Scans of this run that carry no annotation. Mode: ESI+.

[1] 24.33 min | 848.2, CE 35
| m/z | rel. int. |
|---|---|
| 321.1 | 7 |
| 332.1 | 18 |
| 339.1 | 53 |
| 340.0 | 3 |
| 347.1 | 100 |
| 348.0 | 7 |
| 389.1 | 14 |
| 491.2 | 5 |
| 500.8 | 2 |
| 509.0 | 7 |
| 667.1 | 2 |
| 777.5 | 5 |
| 828.8 | 9 |

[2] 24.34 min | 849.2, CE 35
| m/z | rel. int. |
|---|---|
| 332.7 | 23 |
| 339.0 | 11 |
| 347.2 | 35 |
| 348.2 | 30 |
| 673.6 | 28 |
| 698.0 | 11 |
| 757.7 | 26 |
| 792.1 | 40 |
| 793.6 | 100 |
| 797.4 | 89 |
| 804.7 | 17 |
| 811.7 | 20 |
| 817.5 | 11 |
| 831.6 | 20 |

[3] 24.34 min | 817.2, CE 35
| m/z | rel. int. |
|---|---|
| 309.2 | 18 |
| 331.2 | 4 |
| 332.2 | 25 |
| 347.2 | 100 |
| 389.2 | 2 |
| 491.0 | 3 |
| 508.7 | 2 |
| 672.9 | 3 |
| 687.1 | 4 |
| 692.1 | 3 |
| 743.4 | 6 |
| 771.2 | 2 |
| 798.9 | 4 |
| 799.6 | 3 |

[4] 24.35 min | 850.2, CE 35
| m/z | rel. int. |
|---|---|
| 477.2 | 27 |
| 533.0 | 9 |
| 538.7 | 30 |
| 559.1 | 12 |
| 667.3 | 29 |
| 720.2 | 17 |
| 755.5 | 11 |
| 775.7 | 18 |
| 783.7 | 25 |
| 797.7 | 42 |
| 809.4 | 86 |
| 813.7 | 100 |
| 820.7 | 24 |
| 826.8 | 37 |

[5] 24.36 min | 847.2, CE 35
| m/z | rel. int. |
|---|---|
| 330.9 | 9 |
| 332.2 | 17 |
| 339.1 | 64 |
| 347.2 | 100 |
| 389.3 | 24 |
| 508.9 | 11 |
| 564.9 | 13 |
| 715.5 | 21 |
| 763.8 | 9 |
| 772.6 | 32 |
| 780.5 | 18 |
| 802.2 | 15 |
| 824.3 | 12 |
| 828.9 | 20 |

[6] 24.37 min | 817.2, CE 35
| m/z | rel. int. |
|---|---|
| 288.9 | 3 |
| 291.2 | 4 |
| 309.1 | 17 |
| 331.1 | 3 |
| 332.2 | 24 |
| 347.1 | 100 |
| 389.1 | 7 |
| 509.2 | 6 |
| 794.7 | 4 |
| 797.0 | 3 |
| 798.6 | 2 |

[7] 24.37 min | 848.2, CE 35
| m/z | rel. int. |
|---|---|
| 332.1 | 50 |
| 339.1 | 39 |
| 340.3 | 17 |
| 347.1 | 100 |
| 348.3 | 16 |
| 390.0 | 17 |
| 497.3 | 16 |
| 525.2 | 17 |
| 632.4 | 19 |
| 686.1 | 40 |
| 691.5 | 17 |
| 759.6 | 14 |
| 791.9 | 89 |
| 829.3 | 17 |

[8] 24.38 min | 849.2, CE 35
| m/z | rel. int. |
|---|---|
| 511.2 | 20 |
| 671.8 | 59 |
| 687.3 | 24 |
| 694.0 | 47 |
| 743.1 | 23 |
| 765.8 | 57 |
| 774.5 | 61 |
| 776.5 | 52 |
| 799.2 | 22 |
| 817.4 | 36 |
| 819.6 | 37 |
| 828.0 | 29 |
| 830.6 | 100 |
| 831.3 | 47 |

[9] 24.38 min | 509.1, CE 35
| m/z | rel. int. |
|---|---|
| 333.1 | 73 |
| 347.0 | 100 |

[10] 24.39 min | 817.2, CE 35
| m/z | rel. int. |
|---|---|
| 309.1 | 14 |
| 317.1 | 2 |
| 332.1 | 14 |
| 347.1 | 100 |
| 389.1 | 4 |
| 442.1 | 2 |
| 672.7 | 3 |
| 686.9 | 2 |
| 758.5 | 3 |
| 798.8 | 3 |

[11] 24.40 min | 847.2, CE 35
| m/z | rel. int. |
|---|---|
| 317.2 | 4 |
| 332.2 | 20 |
| 339.2 | 28 |
| 347.1 | 100 |
| 389.0 | 4 |
| 480.7 | 4 |
| 491.1 | 4 |
| 509.1 | 7 |
| 667.1 | 4 |
| 716.0 | 4 |
| 766.5 | 7 |
| 772.4 | 18 |
| 814.0 | 11 |
| 829.0 | 4 |

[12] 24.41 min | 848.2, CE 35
| m/z | rel. int. |
|---|---|
| 296.2 | 11 |
| 332.3 | 31 |
| 347.2 | 100 |
| 423.2 | 20 |
| 535.5 | 16 |
| 680.0 | 14 |
| 718.0 | 24 |
| 751.3 | 9 |
| 773.5 | 24 |
| 799.3 | 21 |
| 804.3 | 23 |
| 811.3 | 15 |
| 818.4 | 20 |
| 830.7 | 20 |

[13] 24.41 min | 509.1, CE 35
| m/z | rel. int. |
|---|---|
| 333.1 | 100 |
| 347.1 | 30 |

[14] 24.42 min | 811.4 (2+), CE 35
| m/z | rel. int. |
|---|---|
| 666.1 | 23 |
| 680.1 | 64 |
| 680.8 | 12 |
| 722.7 | 19 |
| 727.6 | 7 |
| 736.6 | 100 |
| 737.4 | 20 |
| 788.5 | 13 |
| 793.2 | 9 |
| 1065.4 | 10 |
| 1164.5 | 18 |
| 1165.4 | 17 |
| 1221.5 | 9 |
| 1222.4 | 10 |

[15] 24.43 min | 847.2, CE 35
| m/z | rel. int. |
|---|---|
| 321.1 | 4 |
| 332.2 | 16 |
| 339.1 | 31 |
| 347.1 | 100 |
| 389.1 | 6 |
| 490.9 | 3 |
| 509.0 | 7 |
| 684.8 | 2 |
| 715.1 | 2 |
| 772.5 | 6 |
| 773.3 | 4 |
| 828.5 | 2 |
| 829.3 | 5 |

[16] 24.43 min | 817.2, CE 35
| m/z | rel. int. |
|---|---|
| 332.2 | 28 |
| 346.5 | 11 |
| 347.2 | 100 |
| 361.3 | 8 |
| 391.2 | 14 |
| 392.1 | 13 |
| 442.1 | 9 |
| 491.2 | 9 |
| 509.3 | 9 |
| 599.5 | 12 |
| 605.6 | 12 |
| 641.4 | 8 |
| 673.1 | 8 |
| 802.8 | 12 |

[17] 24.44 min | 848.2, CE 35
| m/z | rel. int. |
|---|---|
| 266.4 | 13 |
| 321.3 | 13 |
| 322.1 | 14 |
| 339.0 | 22 |
| 340.2 | 16 |
| 347.1 | 100 |
| 348.1 | 63 |
| 394.0 | 10 |
| 405.5 | 10 |
| 492.0 | 14 |
| 508.7 | 12 |
| 670.8 | 10 |
| 816.3 | 20 |
| 830.9 | 12 |

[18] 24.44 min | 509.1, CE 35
| m/z | rel. int. |
|---|---|
| 333.0 | 100 |
| 347.1 | 6 |

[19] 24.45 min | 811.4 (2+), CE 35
| m/z | rel. int. |
|---|---|
| 666.1 | 30 |
| 680.0 | 88 |
| 680.9 | 18 |
| 722.7 | 29 |
| 727.6 | 9 |
| 736.2 | 57 |
| 737.0 | 100 |
| 788.0 | 24 |
| 793.1 | 10 |
| 1065.4 | 11 |
| 1164.4 | 22 |
| 1165.5 | 20 |
| 1221.5 | 12 |
| 1222.5 | 12 |

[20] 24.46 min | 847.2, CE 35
| m/z | rel. int. |
|---|---|
| 317.1 | 3 |
| 321.0 | 3 |
| 332.1 | 18 |
| 339.0 | 24 |
| 347.2 | 100 |
| 389.2 | 10 |
| 491.1 | 7 |
| 509.2 | 7 |
| 685.2 | 2 |
| 716.4 | 4 |
| 808.3 | 3 |
| 825.6 | 2 |
| 828.9 | 3 |

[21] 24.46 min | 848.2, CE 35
| m/z | rel. int. |
|---|---|
| 332.1 | 20 |
| 333.1 | 10 |
| 339.1 | 15 |
| 347.2 | 100 |
| 348.2 | 45 |
| 394.1 | 13 |
| 491.1 | 14 |
| 492.1 | 12 |
| 667.4 | 20 |
| 680.1 | 13 |
| 685.2 | 30 |
| 773.0 | 48 |
| 796.7 | 46 |
| 812.0 | 13 |

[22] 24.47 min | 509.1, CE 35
| m/z | rel. int. |
|---|---|
| 333.1 | 100 |
| 347.1 | 4 |

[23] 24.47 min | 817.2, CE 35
| m/z | rel. int. |
|---|---|
| 309.2 | 28 |
| 347.1 | 100 |
| 631.3 | 28 |
| 640.1 | 23 |
| 641.1 | 24 |
| 654.6 | 20 |
| 672.8 | 100 |
| 729.4 | 22 |
| 742.3 | 22 |
| 743.5 | 78 |
| 748.6 | 23 |
| 767.1 | 26 |
| 798.4 | 22 |
| 799.1 | 19 |

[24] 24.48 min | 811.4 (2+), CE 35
| m/z | rel. int. |
|---|---|
| 666.1 | 21 |
| 680.1 | 63 |
| 681.0 | 13 |
| 722.6 | 17 |
| 727.7 | 7 |
| 736.6 | 100 |
| 737.5 | 16 |
| 788.0 | 14 |
| 793.5 | 10 |
| 1065.4 | 9 |
| 1164.5 | 17 |
| 1165.5 | 13 |
| 1221.4 | 8 |
| 1222.5 | 9 |

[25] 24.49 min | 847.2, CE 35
| m/z | rel. int. |
|---|---|
| 330.6 | 3 |
| 331.4 | 3 |
| 332.1 | 13 |
| 339.2 | 28 |
| 347.1 | 100 |
| 389.1 | 8 |
| 427.2 | 2 |
| 491.2 | 4 |
| 509.0 | 9 |
| 630.0 | 2 |
| 685.2 | 3 |
| 773.0 | 2 |
| 815.2 | 2 |
| 828.9 | 3 |

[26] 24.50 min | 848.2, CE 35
| m/z | rel. int. |
|---|---|
| 289.3 | 22 |
| 332.1 | 18 |
| 340.2 | 35 |
| 347.0 | 100 |
| 348.2 | 57 |
| 389.3 | 37 |
| 394.0 | 25 |
| 491.3 | 34 |
| 518.4 | 20 |
| 519.3 | 18 |
| 667.8 | 29 |
| 680.0 | 16 |
| 828.9 | 16 |
| 830.7 | 71 |

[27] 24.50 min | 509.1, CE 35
| m/z | rel. int. |
|---|---|
| 333.0 | 100 |
| 347.1 | 5 |

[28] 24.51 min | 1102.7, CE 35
| m/z | rel. int. |
|---|---|
| 339.2 | 7 |
| 485.4 | 20 |
| 486.3 | 16 |
| 487.1 | 8 |
| 607.2 | 6 |
| 608.2 | 9 |
| 647.2 | 24 |
| 648.2 | 25 |
| 665.2 | 69 |
| 666.2 | 100 |
| 892.3 | 14 |
| 989.3 | 10 |
| 1044.4 | 19 |
| 1084.5 | 41 |

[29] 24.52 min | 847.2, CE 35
| m/z | rel. int. |
|---|---|
| 317.2 | 4 |
| 321.1 | 8 |
| 332.2 | 25 |
| 339.1 | 32 |
| 347.2 | 100 |
| 389.1 | 12 |
| 394.1 | 4 |
| 491.0 | 11 |
| 518.0 | 6 |
| 679.9 | 6 |
| 685.0 | 9 |
| 716.0 | 4 |
| 828.7 | 6 |
| 829.4 | 4 |

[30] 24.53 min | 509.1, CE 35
| m/z | rel. int. |
|---|---|
| 333.1 | 100 |
| 347.1 | 7 |

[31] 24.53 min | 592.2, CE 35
| m/z | rel. int. |
|---|---|
| 177.1 | 30 |
| 344.1 | 100 |
| 416.2 | 3 |

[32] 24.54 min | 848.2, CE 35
| m/z | rel. int. |
|---|---|
| 302.6 | 21 |
| 332.2 | 30 |
| 339.2 | 60 |
| 340.1 | 29 |
| 346.9 | 53 |
| 348.2 | 100 |
| 394.2 | 63 |
| 491.2 | 17 |
| 680.1 | 22 |
| 685.2 | 56 |
| 686.4 | 32 |
| 706.7 | 20 |
| 771.2 | 22 |
| 815.3 | 31 |

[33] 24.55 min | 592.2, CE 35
| m/z | rel. int. |
|---|---|
| 177.1 | 29 |
| 344.1 | 100 |
| 416.2 | 4 |

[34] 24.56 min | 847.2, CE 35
| m/z | rel. int. |
|---|---|
| 299.1 | 17 |
| 331.6 | 41 |
| 332.3 | 26 |
| 339.1 | 26 |
| 347.1 | 100 |
| 389.1 | 18 |
| 452.2 | 18 |
| 491.4 | 24 |
| 605.8 | 39 |
| 674.6 | 23 |
| 680.1 | 41 |
| 684.7 | 36 |
| 792.5 | 18 |
| 824.0 | 18 |

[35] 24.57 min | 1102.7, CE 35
| m/z | rel. int. |
|---|---|
| 485.2 | 22 |
| 486.2 | 30 |
| 608.3 | 10 |
| 647.2 | 19 |
| 648.3 | 33 |
| 665.2 | 60 |
| 666.3 | 100 |
| 745.2 | 7 |
| 892.5 | 9 |
| 971.3 | 7 |
| 989.5 | 7 |
| 1044.5 | 15 |
| 1083.8 | 10 |
| 1084.6 | 33 |

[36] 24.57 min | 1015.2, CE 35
| m/z | rel. int. |
|---|---|
| 551.2 | 81 |
| 779.2 | 76 |
| 802.5 | 28 |
| 893.3 | 24 |
| 894.4 | 93 |
| 896.3 | 56 |
| 933.6 | 100 |
| 964.4 | 36 |

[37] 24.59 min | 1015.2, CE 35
| m/z | rel. int. |
|---|---|
| 331.3 | 32 |
| 488.4 | 100 |
| 543.5 | 36 |
| 770.6 | 28 |
| 802.9 | 30 |
| 953.5 | 36 |

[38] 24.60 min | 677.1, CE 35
| m/z | rel. int. |
|---|---|
| 245.2 | 28 |
| 358.0 | 21 |
| 410.2 | 23 |
| 485.2 | 32 |
| 512.3 | 78 |
| 520.2 | 20 |
| 521.2 | 20 |
| 522.3 | 100 |
| 530.3 | 74 |
| 535.1 | 26 |
| 538.2 | 32 |
| 543.0 | 23 |
| 644.2 | 46 |
| 659.4 | 50 |

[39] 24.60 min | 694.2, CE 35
| m/z | rel. int. |
|---|---|
| 287.0 | 31 |
| 293.2 | 59 |
| 310.6 | 30 |
| 321.1 | 32 |
| 335.0 | 42 |
| 396.8 | 19 |
| 445.4 | 22 |
| 466.4 | 19 |
| 547.3 | 25 |
| 610.4 | 19 |
| 657.4 | 38 |
| 661.4 | 22 |
| 675.2 | 77 |
| 676.0 | 100 |

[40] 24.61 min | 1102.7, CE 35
| m/z | rel. int. |
|---|---|
| 339.3 | 7 |
| 340.2 | 9 |
| 485.3 | 17 |
| 486.3 | 20 |
| 608.3 | 12 |
| 647.2 | 23 |
| 648.3 | 32 |
| 665.2 | 71 |
| 666.2 | 100 |
| 893.3 | 9 |
| 971.4 | 10 |
| 989.0 | 8 |
| 1044.3 | 28 |
| 1084.5 | 40 |

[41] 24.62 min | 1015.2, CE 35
| m/z | rel. int. |
|---|---|
| 409.1 | 100 |
| 627.4 | 52 |
| 961.4 | 43 |
| 983.4 | 59 |

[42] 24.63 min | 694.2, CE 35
| m/z | rel. int. |
|---|---|
| 213.3 | 16 |
| 251.1 | 16 |
| 269.2 | 11 |
| 293.1 | 74 |
| 299.1 | 15 |
| 320.9 | 27 |
| 445.2 | 10 |
| 466.9 | 15 |
| 647.9 | 17 |
| 657.1 | 11 |
| 658.5 | 16 |
| 661.3 | 51 |
| 675.2 | 100 |
| 676.0 | 17 |

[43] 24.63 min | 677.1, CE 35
| m/z | rel. int. |
|---|---|
| 251.2 | 35 |
| 289.8 | 33 |
| 401.3 | 28 |
| 503.3 | 25 |
| 505.4 | 52 |
| 520.2 | 100 |
| 522.2 | 29 |
| 530.1 | 45 |
| 589.2 | 67 |
| 595.4 | 58 |
| 622.4 | 57 |
| 627.4 | 30 |
| 645.1 | 93 |
| 659.4 | 74 |

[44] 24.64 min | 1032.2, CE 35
| m/z | rel. int. |
|---|---|
| 612.3 | 32 |
| 707.2 | 100 |
| 781.2 | 74 |

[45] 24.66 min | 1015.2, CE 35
| m/z | rel. int. |
|---|---|
| 405.3 | 100 |
| 970.3 | 36 |
| 996.5 | 70 |

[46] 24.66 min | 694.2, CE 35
| m/z | rel. int. |
|---|---|
| 250.9 | 27 |
| 287.9 | 31 |
| 293.0 | 53 |
| 312.2 | 24 |
| 321.1 | 52 |
| 373.1 | 39 |
| 415.0 | 25 |
| 425.1 | 23 |
| 466.8 | 100 |
| 485.1 | 31 |
| 625.1 | 34 |
| 657.3 | 36 |
| 662.2 | 57 |
| 676.2 | 74 |

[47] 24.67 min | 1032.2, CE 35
| m/z | rel. int. |
|---|---|
| 512.1 | 100 |
| 844.2 | 66 |

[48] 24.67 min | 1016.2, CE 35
| m/z | rel. int. |
|---|---|
| 501.2 | 31 |
| 562.8 | 100 |
| 692.1 | 69 |
| 815.1 | 44 |

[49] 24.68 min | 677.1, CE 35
| m/z | rel. int. |
|---|---|
| 357.4 | 18 |
| 369.5 | 19 |
| 374.8 | 21 |
| 394.3 | 28 |
| 406.0 | 17 |
| 412.4 | 32 |
| 485.2 | 37 |
| 522.3 | 38 |
| 530.5 | 44 |
| 634.5 | 22 |
| 644.1 | 100 |
| 645.1 | 51 |
| 658.0 | 51 |
| 659.1 | 88 |

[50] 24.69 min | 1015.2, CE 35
| m/z | rel. int. |
|---|---|
| 529.3 | 30 |
| 676.0 | 41 |
| 692.5 | 41 |
| 852.3 | 100 |
| 982.3 | 58 |

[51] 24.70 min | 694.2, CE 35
| m/z | rel. int. |
|---|---|
| 293.1 | 40 |
| 425.0 | 25 |
| 445.3 | 31 |
| 466.4 | 30 |
| 484.6 | 45 |
| 485.2 | 28 |
| 517.3 | 41 |
| 544.1 | 30 |
| 657.3 | 44 |
| 658.2 | 27 |
| 661.1 | 50 |
| 662.0 | 20 |
| 674.9 | 100 |
| 676.0 | 34 |

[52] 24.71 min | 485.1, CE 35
| m/z | rel. int. |
|---|---|
| 147.1 | 75 |
| 251.2 | 2 |
| 292.9 | 100 |
| 310.9 | 5 |
| 321.0 | 37 |
| 397.0 | 8 |
| 424.9 | 40 |
| 443.1 | 23 |
| 467.0 | 10 |

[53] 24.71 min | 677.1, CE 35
| m/z | rel. int. |
|---|---|
| 319.2 | 31 |
| 333.2 | 56 |
| 466.8 | 33 |
| 477.4 | 33 |
| 520.5 | 42 |
| 530.2 | 25 |
| 537.4 | 29 |
| 578.6 | 49 |
| 581.5 | 36 |
| 602.4 | 34 |
| 626.4 | 100 |
| 641.2 | 38 |
| 658.2 | 94 |
| 660.3 | 29 |

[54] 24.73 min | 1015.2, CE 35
| m/z | rel. int. |
|---|---|
| 583.0 | 47 |
| 644.5 | 41 |
| 839.2 | 18 |
| 852.3 | 36 |
| 935.2 | 58 |
| 964.1 | 100 |

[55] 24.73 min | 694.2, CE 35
| m/z | rel. int. |
|---|---|
| 251.1 | 10 |
| 293.2 | 100 |
| 311.2 | 23 |
| 388.2 | 11 |
| 427.5 | 10 |
| 467.0 | 28 |
| 471.3 | 10 |
| 485.1 | 29 |
| 511.0 | 22 |
| 644.1 | 12 |
| 661.3 | 17 |
| 666.4 | 9 |
| 675.1 | 11 |
| 676.2 | 23 |

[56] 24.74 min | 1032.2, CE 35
| m/z | rel. int. |
|---|---|
| 608.7 | 13 |
| 786.8 | 100 |

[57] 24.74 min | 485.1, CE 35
| m/z | rel. int. |
|---|---|
| 147.2 | 57 |
| 251.1 | 2 |
| 293.0 | 100 |
| 311.1 | 6 |
| 321.0 | 27 |
| 397.0 | 4 |
| 425.0 | 36 |
| 443.1 | 23 |
| 466.8 | 15 |

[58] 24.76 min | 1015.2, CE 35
| m/z | rel. int. |
|---|---|
| 533.3 | 100 |
| 578.1 | 54 |
| 992.5 | 51 |

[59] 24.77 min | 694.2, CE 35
| m/z | rel. int. |
|---|---|
| 275.1 | 20 |
| 293.2 | 100 |
| 301.4 | 15 |
| 311.0 | 66 |
| 320.4 | 37 |
| 321.2 | 21 |
| 425.2 | 61 |
| 443.2 | 31 |
| 446.4 | 17 |
| 466.9 | 67 |
| 564.4 | 21 |
| 661.1 | 57 |
| 675.1 | 35 |
| 676.4 | 38 |

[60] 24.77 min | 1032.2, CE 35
| m/z | rel. int. |
|---|---|
| 651.2 | 100 |
| 783.8 | 35 |
| 1014.4 | 25 |

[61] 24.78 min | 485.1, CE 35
| m/z | rel. int. |
|---|---|
| 147.0 | 71 |
| 251.2 | 5 |
| 292.9 | 100 |
| 293.5 | 2 |
| 310.8 | 5 |
| 321.0 | 32 |
| 397.0 | 6 |
| 424.9 | 37 |
| 443.2 | 23 |
| 466.3 | 2 |
| 467.1 | 9 |

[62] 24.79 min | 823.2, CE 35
| m/z | rel. int. |
|---|---|
| 293.0 | 50 |
| 337.2 | 24 |
| 439.1 | 70 |
| 457.0 | 21 |
| 466.9 | 12 |
| 542.8 | 15 |
| 570.9 | 13 |
| 612.5 | 13 |
| 613.1 | 16 |
| 631.0 | 100 |
| 762.6 | 62 |
| 780.8 | 28 |
| 804.6 | 10 |
| 805.4 | 13 |

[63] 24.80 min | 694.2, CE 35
| m/z | rel. int. |
|---|---|
| 293.1 | 100 |
| 311.1 | 37 |
| 320.9 | 100 |
| 345.4 | 31 |
| 427.8 | 66 |
| 428.5 | 55 |
| 445.2 | 58 |
| 446.2 | 89 |
| 466.1 | 35 |
| 502.2 | 62 |
| 518.6 | 31 |
| 607.5 | 35 |
| 662.2 | 48 |
| 675.9 | 33 |

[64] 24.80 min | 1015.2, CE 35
| m/z | rel. int. |
|---|---|
| 717.3 | 28 |
| 842.5 | 35 |
| 851.0 | 31 |
| 872.3 | 100 |
| 884.7 | 52 |
| 899.2 | 49 |
| 965.2 | 73 |

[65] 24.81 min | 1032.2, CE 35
| m/z | rel. int. |
|---|---|
| 514.2 | 73 |
| 580.5 | 100 |

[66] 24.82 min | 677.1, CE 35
| m/z | rel. int. |
|---|---|
| 219.3 | 21 |
| 486.4 | 32 |
| 497.1 | 28 |
| 520.4 | 31 |
| 522.3 | 22 |
| 552.9 | 77 |
| 573.3 | 22 |
| 599.1 | 33 |
| 644.4 | 100 |
| 645.3 | 61 |
| 650.3 | 37 |
| 658.2 | 54 |
| 659.4 | 39 |
| 660.9 | 45 |

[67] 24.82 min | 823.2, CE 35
| m/z | rel. int. |
|---|---|
| 439.1 | 100 |
| 448.5 | 18 |
| 449.9 | 22 |
| 456.9 | 22 |
| 542.2 | 14 |
| 631.0 | 82 |
| 640.8 | 20 |
| 643.3 | 14 |
| 659.5 | 13 |
| 702.8 | 14 |
| 762.7 | 34 |
| 773.6 | 13 |
| 787.1 | 32 |
| 804.1 | 32 |

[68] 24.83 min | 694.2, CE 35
| m/z | rel. int. |
|---|---|
| 321.0 | 50 |
| 380.9 | 14 |
| 428.2 | 100 |
| 446.4 | 47 |
| 452.2 | 24 |
| 485.1 | 16 |
| 518.0 | 14 |
| 555.1 | 18 |
| 643.5 | 14 |
| 644.1 | 25 |
| 661.2 | 53 |
| 662.2 | 18 |
| 665.1 | 19 |
| 675.3 | 41 |

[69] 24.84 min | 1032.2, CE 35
| m/z | rel. int. |
|---|---|
| 460.1 | 100 |
| 461.3 | 39 |
| 519.2 | 85 |
| 685.0 | 75 |
| 903.9 | 49 |
| 980.3 | 66 |
| 999.2 | 52 |

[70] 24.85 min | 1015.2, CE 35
| m/z | rel. int. |
|---|---|
| 512.7 | 68 |
| 635.3 | 100 |
| 654.1 | 34 |
| 752.2 | 83 |
| 753.0 | 22 |
| 811.1 | 80 |
| 821.4 | 20 |
| 862.1 | 72 |
| 899.6 | 48 |
| 996.1 | 92 |

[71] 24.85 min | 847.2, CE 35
| m/z | rel. int. |
|---|---|
| 321.3 | 5 |
| 332.0 | 16 |
| 338.4 | 5 |
| 339.1 | 11 |
| 347.1 | 100 |
| 389.2 | 12 |
| 491.2 | 6 |
| 508.9 | 6 |
| 666.9 | 3 |
| 702.0 | 2 |
| 772.8 | 2 |
| 828.9 | 8 |

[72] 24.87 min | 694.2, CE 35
| m/z | rel. int. |
|---|---|
| 259.3 | 44 |
| 320.9 | 53 |
| 323.4 | 28 |
| 446.0 | 29 |
| 477.9 | 35 |
| 485.2 | 33 |
| 505.2 | 29 |
| 517.8 | 44 |
| 536.1 | 25 |
| 596.3 | 49 |
| 617.9 | 100 |
| 626.5 | 33 |
| 643.0 | 39 |
| 676.0 | 74 |

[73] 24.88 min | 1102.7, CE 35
| m/z | rel. int. |
|---|---|
| 339.2 | 8 |
| 485.3 | 18 |
| 486.2 | 24 |
| 487.2 | 7 |
| 607.3 | 10 |
| 608.3 | 9 |
| 647.3 | 28 |
| 648.3 | 26 |
| 665.3 | 85 |
| 666.3 | 100 |
| 892.3 | 12 |
| 989.4 | 9 |
| 1044.4 | 30 |
| 1084.5 | 45 |

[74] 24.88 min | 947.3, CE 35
| m/z | rel. int. |
|---|---|
| 350.2 | 15 |
| 407.0 | 21 |
| 412.2 | 14 |
| 536.2 | 23 |
| 618.2 | 22 |
| 638.0 | 19 |
| 652.4 | 70 |
| 678.2 | 15 |
| 704.5 | 41 |
| 752.2 | 45 |
| 795.8 | 21 |
| 886.5 | 17 |
| 906.5 | 100 |
| 928.7 | 21 |

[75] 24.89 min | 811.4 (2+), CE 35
| m/z | rel. int. |
|---|---|
| 665.8 | 14 |
| 666.5 | 19 |
| 680.1 | 83 |
| 681.0 | 15 |
| 722.7 | 18 |
| 736.6 | 100 |
| 737.5 | 22 |
| 788.2 | 17 |
| 793.7 | 7 |
| 1065.3 | 9 |
| 1066.5 | 9 |
| 1164.4 | 17 |
| 1165.5 | 19 |
| 1222.5 | 11 |

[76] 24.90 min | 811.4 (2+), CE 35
| m/z | rel. int. |
|---|---|
| 666.1 | 28 |
| 679.7 | 36 |
| 680.4 | 66 |
| 722.6 | 26 |
| 728.1 | 9 |
| 736.3 | 45 |
| 736.9 | 100 |
| 788.2 | 14 |
| 793.2 | 10 |
| 1066.4 | 11 |
| 1164.5 | 25 |
| 1165.5 | 24 |
| 1221.4 | 9 |
| 1222.5 | 15 |

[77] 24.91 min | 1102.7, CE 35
| m/z | rel. int. |
|---|---|
| 339.4 | 13 |
| 485.3 | 29 |
| 486.3 | 29 |
| 487.2 | 11 |
| 608.3 | 14 |
| 647.2 | 26 |
| 648.3 | 30 |
| 665.2 | 100 |
| 666.3 | 99 |
| 893.5 | 11 |
| 989.4 | 11 |
| 1044.5 | 40 |
| 1083.5 | 9 |
| 1084.5 | 41 |

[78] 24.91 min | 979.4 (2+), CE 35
| m/z | rel. int. |
|---|---|
| 515.1 | 11 |
| 521.2 | 23 |
| 655.4 | 13 |
| 786.4 | 10 |
| 814.5 | 9 |
| 895.8 | 29 |
| 947.0 | 22 |
| 961.5 | 35 |
| 1018.7 | 100 |
| 1140.3 | 26 |
| 1246.2 | 16 |
| 1262.1 | 19 |
| 1314.8 | 18 |
| 1358.2 | 15 |

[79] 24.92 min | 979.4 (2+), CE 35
| m/z | rel. int. |
|---|---|
| 458.4 | 25 |
| 510.7 | 29 |
| 759.5 | 48 |
| 798.9 | 69 |
| 807.2 | 30 |
| 808.4 | 60 |
| 810.7 | 37 |
| 951.3 | 89 |
| 951.9 | 79 |
| 961.4 | 100 |
| 1061.7 | 79 |
| 1062.7 | 60 |
| 1063.6 | 26 |
| 1077.2 | 63 |

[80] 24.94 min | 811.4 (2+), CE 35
| m/z | rel. int. |
|---|---|
| 665.8 | 12 |
| 666.4 | 13 |
| 680.0 | 68 |
| 680.9 | 16 |
| 722.6 | 22 |
| 736.6 | 100 |
| 737.3 | 14 |
| 788.1 | 17 |
| 1065.4 | 7 |
| 1066.4 | 7 |
| 1164.4 | 20 |
| 1165.5 | 18 |
| 1221.4 | 9 |
| 1222.5 | 12 |

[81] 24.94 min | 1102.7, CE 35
| m/z | rel. int. |
|---|---|
| 485.3 | 16 |
| 486.2 | 23 |
| 487.3 | 11 |
| 607.1 | 9 |
| 608.1 | 9 |
| 647.2 | 27 |
| 648.4 | 30 |
| 665.2 | 88 |
| 666.2 | 100 |
| 892.4 | 9 |
| 971.4 | 7 |
| 989.5 | 8 |
| 1044.4 | 24 |
| 1084.6 | 48 |

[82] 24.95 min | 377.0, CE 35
| m/z | rel. int. |
|---|---|
| 308.0 | 39 |
| 309.0 | 100 |

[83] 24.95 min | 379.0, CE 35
| m/z | rel. int. |
|---|---|
| 310.0 | 100 |
| 311.0 | 80 |

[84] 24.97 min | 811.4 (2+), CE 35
| m/z | rel. int. |
|---|---|
| 665.7 | 12 |
| 666.5 | 14 |
| 679.8 | 36 |
| 680.4 | 52 |
| 722.3 | 10 |
| 723.0 | 15 |
| 736.5 | 100 |
| 737.4 | 21 |
| 788.5 | 13 |
| 1065.3 | 10 |
| 1164.4 | 20 |
| 1165.4 | 16 |
| 1221.4 | 9 |
| 1222.5 | 8 |

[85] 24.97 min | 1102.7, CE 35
| m/z | rel. int. |
|---|---|
| 339.2 | 10 |
| 485.3 | 14 |
| 486.3 | 19 |
| 504.4 | 6 |
| 607.3 | 11 |
| 608.3 | 11 |
| 647.3 | 20 |
| 648.3 | 33 |
| 665.2 | 70 |
| 666.2 | 100 |
| 892.4 | 8 |
| 893.4 | 7 |
| 1044.3 | 26 |
| 1084.4 | 42 |

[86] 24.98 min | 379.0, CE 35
| m/z | rel. int. |
|---|---|
| 310.0 | 100 |
| 310.9 | 82 |

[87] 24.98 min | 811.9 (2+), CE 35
| m/z | rel. int. |
|---|---|
| 666.2 | 28 |
| 667.0 | 12 |
| 680.2 | 65 |
| 680.9 | 35 |
| 723.0 | 24 |
| 736.7 | 100 |
| 737.4 | 58 |
| 788.3 | 17 |
| 789.0 | 14 |
| 793.6 | 15 |
| 1164.5 | 12 |
| 1165.5 | 27 |
| 1166.4 | 11 |
| 1222.5 | 12 |

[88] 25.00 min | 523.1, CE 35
| m/z | rel. int. |
|---|---|
| 347.1 | 100 |

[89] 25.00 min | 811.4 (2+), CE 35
| m/z | rel. int. |
|---|---|
| 666.2 | 27 |
| 679.7 | 27 |
| 680.4 | 64 |
| 722.7 | 18 |
| 736.6 | 100 |
| 737.4 | 15 |
| 788.2 | 20 |
| 793.6 | 10 |
| 1065.4 | 11 |
| 1066.4 | 10 |
| 1164.5 | 17 |
| 1165.5 | 21 |
| 1221.4 | 11 |
| 1222.4 | 10 |

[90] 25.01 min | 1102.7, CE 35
| m/z | rel. int. |
|---|---|
| 485.2 | 12 |
| 486.2 | 22 |
| 487.2 | 7 |
| 607.3 | 6 |
| 608.4 | 7 |
| 647.1 | 18 |
| 648.3 | 20 |
| 665.2 | 58 |
| 666.3 | 100 |
| 892.3 | 9 |
| 893.4 | 8 |
| 1044.4 | 27 |
| 1084.0 | 7 |
| 1084.7 | 30 |

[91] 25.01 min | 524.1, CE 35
| m/z | rel. int. |
|---|---|
| 347.1 | 88 |
| 348.1 | 100 |

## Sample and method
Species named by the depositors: Spinacia oleracea
Instrument: LTQ-FT (Thermo Fisher Scientific)
Sample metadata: treatment: normal film; tissue: leaf; organism: Spinacia oleracea
